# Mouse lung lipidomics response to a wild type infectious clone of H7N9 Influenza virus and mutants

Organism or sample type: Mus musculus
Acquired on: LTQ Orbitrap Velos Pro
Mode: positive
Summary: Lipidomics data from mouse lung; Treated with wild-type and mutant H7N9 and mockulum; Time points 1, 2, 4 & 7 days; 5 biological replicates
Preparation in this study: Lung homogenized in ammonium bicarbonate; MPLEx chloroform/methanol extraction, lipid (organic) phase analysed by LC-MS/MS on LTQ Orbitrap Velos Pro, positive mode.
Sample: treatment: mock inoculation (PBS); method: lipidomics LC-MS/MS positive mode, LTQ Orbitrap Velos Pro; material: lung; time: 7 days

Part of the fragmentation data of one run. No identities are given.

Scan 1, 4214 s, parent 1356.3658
m/z            интенсивность
341.1376       259
356.1284       502
356.9150       277
358.1177       288
359.0530       489
430.1873       750
431.1661       999
1103.0709      649
1312.0889      236
1338.7479      270

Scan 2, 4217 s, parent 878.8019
m/z            интенсивность
576.6245       230
577.5359       599
578.5659       842
579.5574       891
580.5662       478
581.5452       272
597.5754       243
599.4966       164
602.5933       164
603.5684       461
604.5668       791
605.5786       549
623.6501       259
861.8356       999

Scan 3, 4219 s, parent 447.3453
m/z            интенсивность
85.1189        174
99.0712        130
141.0787       697
148.9541       54
167.0150       11
275.0681       11
287.8009       19
289.1056       999
307.1535       307
429.3513       19
431.0974       99

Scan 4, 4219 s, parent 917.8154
m/z            интенсивность
577.5512       52
601.5585       130
602.6277       316
604.6246       154
617.6044       539
618.6974       999
619.7296       173
620.6620       289
660.8242       58
857.9160       54
872.9333       55
882.8779       313
899.9421       165
900.9241       603

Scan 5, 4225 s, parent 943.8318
m/z            интенсивность
577.7285       212
601.7203       242
602.5132       396
603.6954       187
604.6577       339
611.5277       182
661.6737       349
663.6197       171
687.6240       322
883.9500       184
884.8440       300
908.7241       263
925.9219       999
926.8983       419

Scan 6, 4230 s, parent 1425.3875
m/z            интенсивность
325.0281       219
326.9324       310
328.2598       53
355.0459       833
356.4150       240
429.2189       999
430.2780       161
503.3010       306
504.2451       169
1169.8009      314
1397.6165      138
1407.5486      204

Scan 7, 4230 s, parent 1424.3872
m/z            интенсивность
325.0027       158
326.9644       45
339.1581       42
341.0671       415
355.2180       498
429.1580       999
503.2192       381
577.3593       131
651.1849       48
724.3481       65
1169.3503      83
1389.5222      63
1391.5299      72
1406.7777      53

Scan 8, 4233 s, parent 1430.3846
m/z            интенсивность
325.1441       427
327.0120       636
344.0162       248
360.3631       586
416.1677       297
430.3756       375
431.0902       246
432.1813       461
1191.3085      398
1248.0830      838
1380.2866      835
1412.5249      321
1413.3258      999
1414.2659      356

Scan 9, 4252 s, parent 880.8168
m/z            интенсивность
577.5398       106
578.5865       329
579.5695       804
580.5439       999
581.5565       636
599.5596       273
604.5610       133
605.5729       410
606.5679       556
607.5959       433
608.5939       51
625.6144       232
863.8062       326
880.8293       44

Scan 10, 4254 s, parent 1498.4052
m/z            интенсивность
325.0065       143
340.9260       862
354.9987       999
415.1741       154
427.6513       40
429.0200       951
503.2253       800
577.1194       278
799.1261       93
873.2220       31
1259.2039      66
1278.4192      68
1464.5638      126
1480.3337      82

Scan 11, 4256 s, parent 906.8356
m/z            интенсивность
429.1264       30
603.5964       101
604.5975       312
605.5953       784
606.5603       999
607.5914       572
608.7290       51
621.6136       24
622.6724       20
625.6125       252
871.9343       41
889.0243       91
889.8621       297
906.8304       145

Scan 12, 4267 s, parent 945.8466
m/z            интенсивность
601.6465       410
603.7102       295
604.6206       999
618.7051       403
648.5166       323
663.5681       509
787.9250       343
813.8145       347
885.5366       296
892.0073       305
901.0969       332
910.9996       399
928.0339       494
929.0804       730

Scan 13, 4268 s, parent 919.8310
m/z            интенсивность
581.6288       91
591.6416       143
592.6022       70
602.6758       96
603.5958       100
604.5643       456
617.6012       128
618.6704       320
619.6448       264
620.6759       999
622.8463       73
635.5425       70
884.8442       342
902.8687       477

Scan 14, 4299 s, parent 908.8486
m/z            интенсивность
579.6349       61
580.5511       77
603.6851       57
604.6128       148
605.6376       478
606.6293       793
607.6217       999
608.6295       922
609.6156       581
625.5927       265
627.5839       443
634.6495       61
635.6349       62
891.9006       278

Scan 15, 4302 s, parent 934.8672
m/z            интенсивность
283.3289       87
604.5654       234
605.6781       462
606.6289       617
607.6704       350
631.6603       87
632.6993       365
633.6173       868
634.6139       999
635.5847       635
650.5618       105
899.9590       156
916.9059       190
917.8879       906

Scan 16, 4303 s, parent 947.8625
m/z            интенсивность
604.6105       864
605.6349       325
606.4521       427
618.7372       586
619.6311       522
620.6505       999
632.7021       795
646.6624       247
647.6633       529
648.6631       714
649.6010       286
663.6089       668
929.9202       421
930.7938       488

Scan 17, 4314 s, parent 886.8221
m/z            интенсивность
537.5364       255
563.5549       165
587.6053       77
600.5146       48
601.5767       114
602.5436       75
603.5875       157
604.5643       62
613.5813       165
627.6223       62
628.6190       36
629.6544       149
868.8792       139
869.8348       999

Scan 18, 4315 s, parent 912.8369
m/z            интенсивность
563.5592       336
613.6788       133
625.6384       39
626.6116       121
627.5769       201
628.5977       196
629.5918       167
630.5533       60
631.6005       32
639.5928       55
653.5985       59
655.6085       89
894.9762       104
895.8794       999

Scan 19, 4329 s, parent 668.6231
m/z            интенсивность
311.3715       52
369.3842       323
370.3605       999
371.3361       636
523.5060       22
533.3683       25
587.4786       32
594.4520       22
605.5314       37
610.5285       36
623.4479       42
632.8198       32
650.5910       225
651.6878       122

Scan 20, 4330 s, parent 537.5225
m/z            интенсивность
127.0412       46
141.0968       59
155.1036       70
169.1452       81
183.1600       49
225.1724       144
263.2496       84
281.1837       455
282.1422       100
297.2888       109
477.1275       43
504.1386       288
520.0479       999
521.0484       74

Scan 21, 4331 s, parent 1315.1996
m/z            интенсивность
605.6910       150
720.9562       135
853.7073       116
954.8033       130
1059.0457      104
1180.3539      138
1184.9869      122
1243.1107      264
1257.2446      163
1279.3870      150
1280.2814      204
1297.4719      999
1298.4966      175
1313.0779      137

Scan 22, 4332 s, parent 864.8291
m/z            интенсивность
537.6583       567
551.6345       99
563.6060       999
564.6129       460
565.5807       949
567.6237       84
577.6409       510
589.7412       95
590.5354       296
591.5908       744
605.6356       105
805.6896       103
846.9304       164
847.9420       689

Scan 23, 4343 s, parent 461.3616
m/z            интенсивность
83.1190        60
85.0490        251
99.0883        298
113.1215       80
141.0738       755
148.9449       90
155.0559       493
289.0905       999
303.1125       812
307.1517       388
321.1570       269
387.2228       33
405.2415       33
443.2704       188

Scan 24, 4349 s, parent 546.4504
m/z            интенсивность
169.1204       27
215.1046       26
447.3149       999
469.1376       24
470.5514       26
472.3915       25
483.3749       25
486.4483       48
488.0674       61
501.3630       33
511.4161       25
527.5781       43
528.4598       259
529.4394       459

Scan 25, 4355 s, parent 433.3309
m/z            интенсивность
85.0965        301
99.0801        146
127.0878       586
141.0703       602
148.9815       184
275.0993       999
289.1001       930
293.1139       242
307.1430       197
319.0674       41
320.9334       266
322.9184       222
415.3377       138
416.3377       49

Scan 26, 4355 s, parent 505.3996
m/z            интенсивность
151.1363       53
281.0172       204
282.1047       60
283.0430       164
429.4796       99
442.3099       54
445.3694       127
459.4176       116
460.4621       105
463.4785       79
469.4059       117
487.4332       999
488.4089       249
497.1052       130

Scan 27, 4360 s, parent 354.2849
m/z            интенсивность
103.0608       999
175.0687       695
266.9447       12
336.3723       76
337.2034       323

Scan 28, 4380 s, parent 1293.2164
m/z            интенсивность
1040.0137      235
1041.7693      263
1079.2321      105
1081.8867      272
1083.8577      92
1218.2688      82
1233.3206      302
1235.5624      143
1247.3708      122
1248.9861      86
1257.5559      137
1258.5898      119
1265.3442      101
1275.4562      999

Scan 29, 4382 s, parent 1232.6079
m/z            интенсивность
355.2064       174
369.3344       999
370.2452       455
504.1931       95
816.2700       153
908.1554       100
965.7705       97
979.6749       122
1115.6863      106
1157.0668      96
1176.2834      109
1189.3358      108
1215.3402      828
1216.2805      397

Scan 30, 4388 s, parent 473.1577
m/z            интенсивность
95.0857        28
100.1119       44
101.1149       22
103.0754       87
109.1012       46
116.9680       491
123.1165       23
134.9780       29
195.0358       999
237.0827       90
263.0475       23
305.0944       73
361.1566       138
417.2186       53

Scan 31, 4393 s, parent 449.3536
m/z            интенсивность
85.1146        315
86.1021        118
99.0733        241
141.0799       723
142.0964       645
143.1415       146
289.2083       352
290.1559       999
291.1109       926
307.1581       109
308.1742       307
309.1923       370
389.3268       91
431.3796       522

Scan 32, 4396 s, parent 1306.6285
m/z            интенсивность
341.0376       59
369.3171       999
370.3878       170
429.2623       63
642.9250       48
889.4426       68
1092.1252      56
1228.4088      59
1232.3329      56
1247.0974      93
1248.1246      100
1271.9694      53
1289.3817      633
1290.3567      217

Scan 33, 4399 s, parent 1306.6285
m/z            интенсивность
325.1771       77
369.2816       795
1120.8002      71
1244.5894      90
1246.3866      282
1247.4889      80
1248.6199      137
1260.2860      82
1262.9893      76
1264.4407      65
1270.5045      101
1271.4319      93
1288.3318      999
1289.4456      570

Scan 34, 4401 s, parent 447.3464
m/z            интенсивность
85.1068        180
99.0999        136
141.0613       674
148.9521       61
166.9988       12
289.1560       999
307.1636       316
430.9575       13

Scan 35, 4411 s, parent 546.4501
m/z            интенсивность
156.1659       21
279.2285       18
307.2351       20
447.3142       999
448.2850       19
468.3060       19
483.3618       26
486.4615       38
488.3261       28
510.5110       24
511.4040       42
527.5859       59
528.4246       174
529.3975       360

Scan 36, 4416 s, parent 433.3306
m/z            интенсивность
85.0863        310
99.1074        133
127.0608       545
141.0437       665
148.9351       169
274.0459       45
275.0830       999
289.0936       953
293.0944       310
307.1855       211
320.8752       267
322.8801       209
415.3250       170
416.2680       42

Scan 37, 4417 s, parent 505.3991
m/z            интенсивность
123.1041       57
221.2619       47
281.9784       39
283.0404       61
379.3481       44
417.0931       116
431.3247       53
445.2927       152
447.2189       97
460.3185       98
469.4919       158
470.2427       44
487.3587       999
488.3935       241

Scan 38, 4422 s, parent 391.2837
m/z            интенсивность
113.0571       330
148.9447       962
167.0050       208
195.1790       15
233.1561       28
261.0507       184
279.1008       999
279.9609       23
289.2591       28
333.3275       18
355.3006       13
373.3847       119
374.3993       22
391.2874       40

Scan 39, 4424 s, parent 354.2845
m/z            интенсивность
100.1397       10
103.0681       999
175.0411       681
337.2397       300

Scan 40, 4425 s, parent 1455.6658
m/z            интенсивность
899.8958       198
949.2667       216
1050.2213      157
1106.2914      223
1187.1692      374
1204.7682      388
1272.6614      172
1320.6056      279
1396.1907      163
1412.6962      223
1426.8087      317
1428.6693      175
1438.6179      999
1439.5806      390

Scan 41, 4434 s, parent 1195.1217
m/z            интенсивность
475.4992       44
483.5419       50
545.5259       41
619.7697       54
781.8950       41
886.0387       50
986.0282       43
1096.0775      63
1134.3933      43
1159.3464      45
1176.3566      131
1177.3748      280
1178.1718      999
1179.2516      40

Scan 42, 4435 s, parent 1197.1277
m/z            интенсивность
667.5668       52
757.8690       48
888.0190       56
939.8269       48
988.4247       61
1030.2252      57
1109.5283      52
1137.4249      70
1139.2104      97
1161.2690      64
1178.6552      329
1179.3495      620
1180.1937      999
1181.1796      48

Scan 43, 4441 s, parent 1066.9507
m/z            интенсивность
719.8448       55
745.8320       230
757.7887       44
771.8336       126
921.1233       45
1006.9634      159
1009.1671      64
1013.0736      48
1020.8076      65
1031.0925      54
1032.2529      57
1048.3977      229
1049.2922      999
1050.1283      362

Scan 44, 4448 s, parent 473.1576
m/z            интенсивность
100.1121       24
103.0754       35
116.9680       183
134.9783       32
152.9908       11
167.1545       13
195.0358       999
237.0828       382
361.1565       39
374.0029       10
417.2185       59

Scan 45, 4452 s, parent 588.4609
m/z            интенсивность
142.0555       504
447.3605       143
474.6535       65
489.4119       86
525.5739       56
528.6107       220
530.5400       187
542.5342       54
544.6583       62
552.6833       93
553.3994       94
569.5416       61
570.5208       999
571.4603       313

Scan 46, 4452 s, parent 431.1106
m/z            интенсивность
98.9842        999
100.1119       27
123.0809       12
149.0445       22
172.9764       13
195.0365       11
208.9528       332
210.9499       153
316.9253       19
318.9222       22
320.9190       56
343.0159       49
359.0258       12
361.0257       84

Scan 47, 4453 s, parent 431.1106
m/z            интенсивность
125.1456       37
208.9329       137
210.8697       58
237.0311       808
237.8371       37
318.9084       484
319.9100       43
320.9179       999
321.9385       58
341.0389       54
342.9941       258
371.1390       53
413.2729       316
414.3052       61

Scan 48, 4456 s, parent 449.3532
m/z            интенсивность
85.0934        305
86.1208        180
99.1216        220
100.1003       137
141.0806       855
142.1363       656
143.1394       134
289.2266       494
290.2131       876
291.1779       999
308.1914       251
309.1977       331
389.2843       135
431.4362       696

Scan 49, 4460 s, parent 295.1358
m/z            интенсивность
123.0772       86
149.0697       77
165.1703       44
179.1855       61
197.0905       44
207.0189       107
221.1611       57
235.0930       116
237.0513       305
249.1747       58
253.1725       69
259.1756       149
267.3301       52
277.1388       999

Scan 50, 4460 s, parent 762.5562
m/z            интенсивность
100.1122       978
124.9998       23
184.0731       999
185.0769       31
186.0776       12
495.2660       71
551.3275       130
607.3897       105
663.4497       23

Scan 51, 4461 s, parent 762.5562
m/z            интенсивность
184.0211       239
185.0249       18
281.0775       22
283.1162       24
577.6901       26
607.4683       84
621.6221       18
663.5277       999
664.2094       48
702.6243       34
717.8384       24
726.6830       32
744.5222       210
745.8346       141

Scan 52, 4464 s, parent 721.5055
m/z            интенсивность
100.1122       168
101.1406       50
123.0430       61
184.0730       999
185.0772       171
187.1261       53
214.2631       53
296.6787       54
324.7674       63
494.7838       58
559.2688       71
586.9373       60
606.8569       54
640.1122       55

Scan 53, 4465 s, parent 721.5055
m/z            интенсивность
184.0793       159
533.5665       89
591.6726       136
645.2120       82
647.6545       82
661.5619       494
663.5522       128
676.6903       91
685.8029       110
686.7916       72
687.7783       78
702.9418       337
703.6965       999
704.7366       507

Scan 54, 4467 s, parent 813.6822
m/z            интенсивность
183.9763       999
619.2444       15
628.6613       104
673.7067       16
713.6508       19
725.6676       16
753.7910       27
755.7502       22
767.7947       20
771.7919       20
777.7213       25
778.7147       27
795.7402       661
796.7240       43

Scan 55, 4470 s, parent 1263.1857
m/z            интенсивность
395.4389       61
463.5649       61
545.6469       59
587.6274       53
599.6605       56
613.6065       68
687.7352       57
885.9510       53
918.0341       57
953.9386       65
1107.2795      49
1164.2767      57
1245.3539      139
1246.3342      999

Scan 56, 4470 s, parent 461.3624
m/z            интенсивность
85.1201        324
99.1121        366
113.0678       80
141.0992       779
149.0643       116
155.0735       558
289.1602       999
302.1311       50
303.1754       844
307.2183       435
321.1905       404
405.3397       65
443.3195       309
444.3576       35

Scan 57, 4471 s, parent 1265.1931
m/z            интенсивность
301.2679       24
408.4929       25
409.3884       36
552.5514       22
708.8781       33
887.0740       26
956.0419       30
1092.1642      43
1098.2115      28
1112.4104      24
1205.1831      53
1246.4045      96
1248.0645      999
1248.8500      56

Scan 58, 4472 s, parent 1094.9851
m/z            интенсивность
773.9810       241
780.0619       68
821.8040       70
1020.2908      69
1021.0743      74
1035.2161      117
1037.8748      91
1039.1857      115
1051.2152      80
1059.1838      81
1061.4363      89
1076.2373      227
1077.2024      999
1078.1232      371

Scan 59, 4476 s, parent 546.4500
m/z            интенсивность
156.0837       26
416.1083       18
447.3060       999
448.4315       26
465.3783       23
469.3062       18
486.4188       32
487.3526       23
488.3486       35
510.3290       35
511.4367       20
528.4664       207
529.4204       295
538.0308       21

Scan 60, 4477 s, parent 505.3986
m/z            интенсивность
175.0734       60
283.2622       90
375.3311       95
389.3560       56
417.1916       146
421.4212       62
445.4674       181
447.3390       130
460.3866       117
463.6527       59
469.5294       153
487.4799       999
488.4616       248
496.7804       177

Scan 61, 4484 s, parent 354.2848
m/z            интенсивность
100.1370       14
103.0816       999
175.0610       679
335.3697       15
337.2854       288

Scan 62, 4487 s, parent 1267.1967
m/z            интенсивность
482.5831       43
953.2122       60
1009.0415      52
1015.0775      57
1055.9667      52
1095.3752      62
1190.7318      50
1207.2841      173
1221.2109      46
1222.4248      64
1231.0983      74
1249.3346      569
1250.4360      156
1267.1837      999

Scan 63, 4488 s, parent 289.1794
m/z            интенсивность
106.1006       330
107.0958       262
189.0111       65
207.0713       63
225.2708       89
227.2049       120
228.1899       141
229.0682       583
230.0438       148
243.2627       77
247.1012       225
253.1956       84
271.1914       999
272.1143       418

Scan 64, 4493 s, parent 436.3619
m/z            интенсивность
100.1041       874
322.8126       54
323.9883       27
324.9453       46
337.2706       33
376.1819       31
378.4228       33
390.3467       38
391.2675       999
400.3466       41
401.2849       50
417.4400       50
418.3593       310
419.3391       123

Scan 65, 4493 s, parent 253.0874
m/z            интенсивность
100.1122       69
108.9266       430
109.1013       28
116.9681       41
123.0806       29
126.9372       107
132.9629       139
150.9734       40
168.9840       999
195.0362       38
195.1016       27
211.0308       185
217.1584       31
235.1659       32

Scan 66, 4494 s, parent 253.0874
m/z            интенсивность
97.1015        34
123.0810       32
135.1452       29
168.9646       100
181.1926       34
193.0623       167
195.0573       138
197.2043       46
207.1544       55
209.9680       33
211.0182       999
217.1530       153
235.1109       702
236.0922       50

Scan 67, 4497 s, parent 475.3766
m/z            интенсивность
99.0640        104
141.1451       158
155.0171       122
169.0927       100
238.1101       103
238.9908       101
289.1217       249
303.0561       221
307.1735       179
317.2405       216
363.1429       132
419.2290       999
457.3599       668
458.4200       140

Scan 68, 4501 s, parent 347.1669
m/z            интенсивность
111.1197       109
123.0711       138
151.1500       172
205.2515       99
237.0695       205
287.2458       244
301.2506       128
302.3177       90
303.2381       105
304.2408       116
305.1898       354
311.3845       114
329.2321       999
330.2108       408

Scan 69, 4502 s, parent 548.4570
m/z            интенсивность
305.1492       119
306.2209       159
418.3175       156
448.4028       158
449.3410       427
475.3995       181
485.3634       88
488.4603       141
490.3808       238
512.4418       116
513.4329       121
529.4818       113
530.4741       999
531.4744       544

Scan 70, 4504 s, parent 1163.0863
m/z            интенсивность
732.0047       21
861.8219       999
862.6179       30
863.8142       21
889.8939       784
910.0652       16
918.0212       61
1102.9753      29
1105.2618      16
1131.0529      16
1135.2776      16
1144.5210      87
1145.3292      124
1146.0930      71

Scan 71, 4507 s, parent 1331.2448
m/z            интенсивность
285.2676       48
327.2944       41
713.7946       38
817.9208       35
850.9260       39
1023.0984      49
1105.2864      47
1159.1176      35
1233.2212      53
1272.4086      134
1296.5171      54
1313.5269      55
1314.4810      290
1315.3757      999

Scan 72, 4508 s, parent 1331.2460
m/z            интенсивность
407.4069       71
409.4825       79
461.4736       68
477.4722       52
551.6388       68
681.7410       61
815.7729       59
823.9857       55
954.1033       85
1232.3970      94
1271.4370      75
1312.4064      56
1313.7037      215
1314.3502      999

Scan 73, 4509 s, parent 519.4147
m/z            интенсивность
151.1522       48
281.0737       46
420.4206       92
443.3145       55
445.2736       57
459.2984       147
461.3123       151
473.3842       71
474.3638       46
483.4672       88
500.5924       103
501.5346       999
502.5067       226
503.3079       97

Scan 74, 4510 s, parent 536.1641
m/z            интенсивность
100.1122       174
147.0657       49
149.0448       636
167.0551       119
221.0842       141
223.0633       120
239.0947       54
281.0511       875
299.0616       999
326.9652       76
341.0176       119
344.9760       240
359.0282       170
415.0365       560

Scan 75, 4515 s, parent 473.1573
m/z            интенсивность
100.1123       21
101.1154       14
103.0755       40
116.9679       188
134.9792       20
195.0357       999
237.0827       387
361.1539       33
417.2182       54

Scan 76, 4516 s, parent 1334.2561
m/z            интенсивность
578.7474       52
753.1073       47
765.5590       46
1030.1466      58
1124.3364      51
1160.2312      71
1161.1317      65
1167.4546      65
1235.4867      59
1258.6302      51
1298.6373      64
1315.6019      144
1316.4541      281
1317.3639      999

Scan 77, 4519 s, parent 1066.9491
m/z            интенсивность
347.3135       75
537.5488       91
603.7094       142
655.6140       70
793.7493       256
834.3711       76
1005.2814      130
1009.2419      137
1010.1948      81
1021.1572      67
1031.1106      66
1048.1353      440
1049.2444      999
1050.0367      514

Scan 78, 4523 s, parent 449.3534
m/z            интенсивность
85.0893        239
86.0981        88
99.0786        192
100.0903       142
141.0682       690
142.0518       649
143.1152       170
289.1251       332
290.1276       887
291.1453       999
307.2304       92
308.1671       223
309.1956       363
431.3603       632

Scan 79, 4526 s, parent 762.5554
m/z            интенсивность
100.1122       999
124.9998       43
184.0731       971
185.0766       31
186.0771       11
439.2039       37
495.2656       247
551.3276       128
607.3886       26

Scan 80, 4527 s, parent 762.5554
m/z            интенсивность
184.0108       188
283.0188       18
431.1041       14
577.6681       13
607.4316       105
663.4866       999
664.4624       22
702.7764       20
704.7358       19
726.8635       30
727.8057       16
743.8579       38
744.7399       181
745.7733       102

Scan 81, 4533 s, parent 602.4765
m/z            интенсивность
142.0806       56
156.1421       300
229.2441       48
320.2992       57
447.4170       48
486.5415       65
503.3980       68
542.3078       93
544.3914       90
557.4560       71
567.3870       73
584.4901       999
585.4240       373
594.3904       61

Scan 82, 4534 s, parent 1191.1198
m/z            интенсивность
862.0034       12
889.9211       999
891.1069       31
917.9114       362
1133.3020      11
1172.5139      19
1173.3311      51
1174.3517      31

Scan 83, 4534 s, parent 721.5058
m/z            интенсивность
100.1121       209
101.1149       55
184.0733       999
185.0770       198
294.9550       48
315.3871       47
318.6584       46
382.0446       44
459.9916       59
554.4958       54
582.7394       44
598.4256       55
676.1813       44
721.5024       117

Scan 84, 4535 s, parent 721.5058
m/z            интенсивность
183.9711       291
534.4363       77
591.4775       101
633.4507       97
643.4476       82
647.5118       77
661.4965       477
662.5117       119
663.5272       120
685.8420       85
686.7711       203
694.3788       71
703.5269       999
704.6594       265

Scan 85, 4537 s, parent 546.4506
m/z            интенсивность
191.1509       10
447.3390       999
469.5227       11
490.4632       23
495.4980       11
501.1481       11
511.3043       32
527.5909       13
528.4595       89
529.4254       185

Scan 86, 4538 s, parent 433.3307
m/z            интенсивность
85.1129        315
99.1094        151
127.0808       589
141.0910       600
148.9491       142
275.0901       999
289.0995       849
293.1635       290
307.1868       173
319.0126       39
320.9201       338
322.8862       181
415.3322       119
416.3470       47

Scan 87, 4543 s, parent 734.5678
m/z            интенсивность
183.9899       999
184.9821       16
439.0963       11
496.3752       18
672.3641       17
674.5377       18
676.4543       15
689.3888       23
698.6202       15
699.7235       12
716.6523       124
717.7203       58

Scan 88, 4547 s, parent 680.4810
m/z            интенсивность
568.4928       53
581.5344       42
606.3504       51
608.5480       43
617.5884       31
620.5368       50
623.5722       80
624.5185       351
626.8521       34
644.7836       47
645.6811       36
661.8268       91
662.5226       999
663.5110       239

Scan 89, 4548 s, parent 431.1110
m/z            интенсивность
98.9842        999
100.1123       32
149.0448       19
151.0412       13
208.9528       324
210.9500       173
316.9253       27
318.9214       26
320.9189       50
343.0155       48
361.0256       74

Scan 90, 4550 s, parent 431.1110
m/z            интенсивность
125.1472       39
208.8746       104
210.9035       59
237.0437       578
318.8962       594
320.9090       999
321.9377       64
341.0747       36
342.0914       31
343.0172       235
371.2056       57
412.3754       46
413.2715       274
414.2688       60

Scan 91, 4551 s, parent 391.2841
m/z            интенсивность
113.1047       361
148.9794       999
167.0060       240
195.2463       11
233.1592       19
261.1595       165
279.1114       964
279.9087       24
331.3112       15
333.2681       22
345.3314       14
349.2146       15
373.3174       101
374.3544       17
